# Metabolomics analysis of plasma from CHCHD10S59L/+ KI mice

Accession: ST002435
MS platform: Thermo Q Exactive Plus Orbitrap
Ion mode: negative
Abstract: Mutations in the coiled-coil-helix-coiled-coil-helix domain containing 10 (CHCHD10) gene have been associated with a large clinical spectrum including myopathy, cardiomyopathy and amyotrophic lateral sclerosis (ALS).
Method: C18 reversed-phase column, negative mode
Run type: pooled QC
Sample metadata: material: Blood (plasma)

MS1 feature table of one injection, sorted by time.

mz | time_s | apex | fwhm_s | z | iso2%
616.840 | 40 | 7.0e5 | 1 | - | -
217.865 | 40 | 5.6e5 | 3 | - | -
197.902 | 40 | 5.4e5 | 25 | - | -
473.852 | 40 | 5.4e5 | 1 | - | -
489.829 | 40 | 4.6e5 | 1 | - | -
603.810 | 40 | 4.1e5 | 1 | - | -
227.894 | 40 | 3.8e5 | 24 | - | -
632.818 | 40 | 3.8e5 | 1 | - | -
619.787 | 40 | 2.9e5 | 1 | - | -
382.850 | 40 | 2.8e5 | 1 | - | -
199.899 | 40 | 2.3e5 | 2 | - | -
554.870 | 40 | 9.1e5 | 1 | - | -
408.934 | 40 | 7.7e5 | 1 | 1 | -
570.847 | 40 | 7.7e5 | 1 | - | -
359.872 | 40 | 7.0e5 | 1 | - | -
427.858 | 40 | 5.1e5 | 1 | - | -
268.869 | 40 | 5.1e5 | 1 | - | -
340.947 | 40 | 5.1e5 | 1 | - | -
343.894 | 40 | 5.1e5 | 1 | - | -
541.839 | 40 | 4.0e5 | 1 | - | -
538.892 | 40 | 3.6e5 | 1 | - | -
433.874 | 40 | 2.9e5 | 3 | - | -
102.987 | 40 | 2.7e5 | 4 | - | -
390.875 | 40 | 1.9e5 | 1 | - | -
388.876 | 40 | 1.8e5 | 2 | - | -
298.897 | 40 | 1.8e5 | 1 | - | -
342.944 | 40 | 1.6e5 | 1 | - | -
216.937 | 40 | 1.6e5 | 1 | - | -
320.878 | 40 | 1.6e5 | 1 | - | -
560.886 | 40 | 9.7e5 | 1 | 1 | -
524.851 | 40 | 6.5e5 | 1 | - | -
184.915 | 40 | 6.5e5 | 2 | - | -
660.825 | 40 | 6.5e5 | 1 | - | -
628.874 | 40 | 5.7e5 | 1 | - | -
411.882 | 40 | 5.6e5 | 1 | - | -
456.864 | 40 | 4.4e5 | 1 | - | -
133.923 | 40 | 4.0e5 | 2 | - | -
495.847 | 40 | 3.7e5 | 1 | - | -
476.922 | 40 | 3.7e5 | 1 | - | -
563.833 | 40 | 2.9e5 | 1 | - | -
336.856 | 40 | 2.9e5 | 1 | - | -
102.956 | 40 | 2.9e5 | 3 | - | -
420.842 | 40 | 2.7e5 | 2 | - | -
544.910 | 40 | 2.2e5 | 1 | - | -
404.843 | 40 | 2.0e5 | 1 | - | -
608.811 | 40 | 2.0e5 | 2 | - | -
479.869 | 40 | 1.8e5 | 1 | - | -
472.831 | 40 | 1.7e5 | 1 | - | -
260.916 | 40 | 1.7e5 | 2 | - | -
488.829 | 40 | 1.6e5 | 1 | - | -
303.913 | 40 | 1.6e5 | 5 | - | -
644.850 | 41 | 8.1e5 | 2 | - | -
592.838 | 41 | 6.5e5 | 2 | - | -
712.838 | 41 | 5.2e5 | 2 | - | -
728.813 | 41 | 4.7e5 | 2 | - | -
439.889 | 41 | 4.6e5 | 2 | - | -
796.798 | 41 | 3.7e5 | 2 | 1 | -
780.824 | 41 | 3.2e5 | 2 | 1 | -
696.861 | 41 | 3.0e5 | 1 | - | -
297.901 | 41 | 2.7e5 | 2 | - | -
676.799 | 41 | 2.3e5 | 2 | - | -
501.864 | 41 | 1.7e5 | 2 | - | -
246.936 | 41 | 1.6e5 | 2 | - | -
650.868 | 41 | 1.1e6 | 2 | 1 | 10
371.901 | 41 | 8.0e5 | 3 | - | -
718.855 | 41 | 6.5e5 | 2 | 1 | -
566.904 | 41 | 4.8e5 | 2 | 1 | -
380.913 | 41 | 4.8e5 | 4 | - | -
786.842 | 41 | 3.6e5 | 2 | - | -
507.876 | 41 | 2.4e5 | 2 | - | -
864.783 | 41 | 2.1e5 | 3 | - | -
854.830 | 41 | 1.9e5 | 2 | - | -
398.886 | 41 | 1.8e5 | 2 | - | -
358.847 | 41 | 1.6e5 | 2 | - | -
734.830 | 41 | 1.0e6 | 3 | 1 | 17
326.905 | 41 | 8.2e5 | 4 | - | -
802.817 | 41 | 6.5e5 | 2 | 1 | 17
498.917 | 41 | 6.3e5 | 2 | - | -
818.791 | 41 | 5.8e5 | 3 | 1 | -
258.918 | 41 | 3.8e5 | 4 | - | -
387.876 | 41 | 3.3e5 | 3 | - | -
634.892 | 41 | 3.1e5 | 2 | - | -
328.904 | 41 | 2.7e5 | 2 | - | -
744.787 | 41 | 2.4e5 | 2 | - | -
381.862 | 41 | 2.0e5 | 3 | - | -
548.840 | 41 | 2.0e5 | 3 | - | -
449.850 | 41 | 1.9e5 | 2 | - | -
682.816 | 41 | 1.0e6 | 3 | 1 | 23
614.829 | 41 | 1.0e6 | 4 | - | -
750.804 | 41 | 9.5e5 | 3 | 1 | 25
834.765 | 41 | 4.5e5 | 3 | - | -
779.819 | 41 | 2.8e5 | 3 | - | -
455.863 | 41 | 2.7e5 | 3 | - | -
312.926 | 41 | 2.4e5 | 3 | - | -
792.862 | 41 | 2.1e5 | 3 | - | -
812.772 | 41 | 2.0e5 | 2 | - | -
517.837 | 41 | 1.9e5 | 3 | - | -
742.818 | 41 | 1.9e5 | 2 | - | -
494.826 | 41 | 1.8e5 | 4 | - | -
766.778 | 42 | 4.4e5 | 4 | - | -
753.812 | 42 | 2.7e5 | 4 | - | -
616.827 | 42 | 2.5e5 | 5 | - | -
771.832 | 42 | 1.9e5 | 2 | - | -
703.845 | 42 | 1.6e5 | 2 | - | -
844.797 | 42 | 1.6e5 | 2 | - | -
546.842 | 42 | 1.0e6 | 4 | - | -
808.835 | 42 | 6.3e5 | 7 | - | -
379.917 | 42 | 4.2e5 | 3 | 1 | 20
724.874 | 42 | 3.2e5 | 4 | - | -
855.794 | 42 | 2.3e5 | 2 | 1 | -
813.813 | 42 | 2.0e5 | 3 | - | -
820.791 | 42 | 2.0e5 | 3 | - | -
727.808 | 42 | 2.0e5 | 3 | - | -
412.865 | 42 | 1.9e5 | 4 | - | -
480.853 | 42 | 1.7e5 | 3 | - | -
814.813 | 42 | 1.7e5 | 1 | - | -
478.854 | 42 | 6.9e5 | 4 | - | -
410.867 | 42 | 5.8e5 | 4 | - | -
821.800 | 42 | 2.9e5 | 3 | 1 | -
787.806 | 42 | 2.3e5 | 3 | - | -
863.781 | 42 | 2.3e5 | 3 | - | -
737.838 | 42 | 2.2e5 | 2 | - | -
768.776 | 42 | 2.1e5 | 3 | - | -
719.819 | 42 | 1.9e5 | 3 | - | -
745.826 | 42 | 1.9e5 | 3 | - | -
685.824 | 42 | 1.8e5 | 2 | - | -
711.833 | 42 | 1.8e5 | 3 | - | -
770.786 | 42 | 1.6e5 | 2 | - | -
630.803 | 43 | 4.1e5 | 4 | - | -
562.815 | 43 | 3.1e5 | 4 | - | -
735.792 | 43 | 1.8e5 | 3 | - | -
146.960 | 43 | 9.0e5 | 2 | - | -
837.773 | 43 | 2.5e5 | 4 | - | -
829.787 | 43 | 2.1e5 | 3 | - | -
830.787 | 43 | 1.9e5 | 3 | - | -
742.849 | 43 | 1.7e5 | 7 | - | -
698.791 | 43 | 5.1e5 | 3 | 1 | 30
103.919 | 43 | 3.1e5 | 1 | - | -
714.764 | 43 | 2.1e5 | 3 | - | -
850.738 | 43 | 1.9e5 | 3 | - | -
795.794 | 43 | 3.1e5 | 3 | - | -
761.799 | 43 | 2.6e5 | 3 | 1 | -
656.886 | 44 | 7.4e5 | 7 | - | -
748.835 | 44 | 4.7e5 | 4 | - | -
769.786 | 44 | 1.8e5 | 3 | - | -
782.751 | 44 | 1.8e5 | 4 | - | -
680.847 | 44 | 2.8e5 | 4 | - | -
722.827 | 44 | 6.4e5 | 5 | 1 | -
782.828 | 44 | 3.5e5 | 5 | - | -
824.264 | 44 | 2.9e5 | 3 | - | -
816.822 | 44 | 2.9e5 | 6 | - | -
84.989 | 44 | 2.6e5 | 7 | - | -
839.737 | 44 | 2.1e5 | 3 | - | -
723.329 | 44 | 1.9e5 | 4 | - | -
825.311 | 44 | 1.9e5 | 5 | 1 | -
706.854 | 44 | 1.8e5 | 6 | - | -
747.788 | 45 | 4.5e5 | 4 | 1 | -
714.841 | 45 | 4.4e5 | 2 | 1 | -
782.283 | 45 | 2.2e5 | 2 | - | -
865.244 | 45 | 2.2e5 | 2 | - | -
654.840 | 45 | 2.1e5 | 5 | - | -
850.771 | 45 | 2.1e5 | 3 | - | -
697.322 | 45 | 1.6e5 | 4 | - | -
621.850 | 45 | 1.1e6 | 5 | - | -
789.771 | 45 | 7.4e5 | 4 | - | -
781.782 | 45 | 6.4e5 | 4 | - | -
807.291 | 45 | 4.2e5 | 4 | 2 | -
182.977 | 45 | 3.4e5 | 5 | - | -
849.272 | 45 | 3.1e5 | 4 | - | -
858.803 | 45 | 2.8e5 | 4 | - | -
572.830 | 45 | 2.8e5 | 2 | - | -
723.784 | 45 | 2.4e5 | 4 | 1 | -
791.316 | 45 | 2.2e5 | 4 | 2 | -
708.807 | 45 | 2.1e5 | 3 | - | -
640.819 | 45 | 1.9e5 | 3 | - | -
707.811 | 45 | 1.7e5 | 4 | - | -
691.836 | 45 | 1.6e5 | 2 | - | -
730.815 | 45 | 8.8e5 | 4 | 1 | -
796.756 | 45 | 4.3e5 | 2 | - | -
830.751 | 45 | 4.3e5 | 3 | - | -
755.776 | 45 | 3.8e5 | 3 | - | -
757.323 | 45 | 2.9e5 | 4 | - | -
762.763 | 45 | 2.9e5 | 3 | 1 | -
670.814 | 45 | 2.6e5 | 4 | 1 | -
789.271 | 45 | 2.1e5 | 3 | - | -
747.291 | 45 | 1.7e5 | 5 | - | -
522.915 | 45 | 1.7e5 | 1 | - | -
97.011 | 45 | 1.6e5 | 4 | - | -
738.802 | 45 | 8.7e5 | 4 | - | -
848.770 | 45 | 7.8e5 | 4 | 1 | -
832.796 | 45 | 7.2e5 | 4 | 1 | -
296.883 | 45 | 6.4e5 | 4 | - | -
380.844 | 45 | 2.7e5 | 3 | - | -
739.303 | 45 | 2.3e5 | 4 | 1 | -
764.809 | 46 | 1.1e6 | 4 | 1 | -
814.776 | 46 | 1.0e6 | 3 | 1 | 25
780.783 | 46 | 1.0e6 | 2 | - | -
798.802 | 46 | 9.1e5 | 5 | 1 | -
448.832 | 46 | 8.6e5 | 3 | - | -
822.763 | 46 | 7.5e5 | 4 | 1 | -
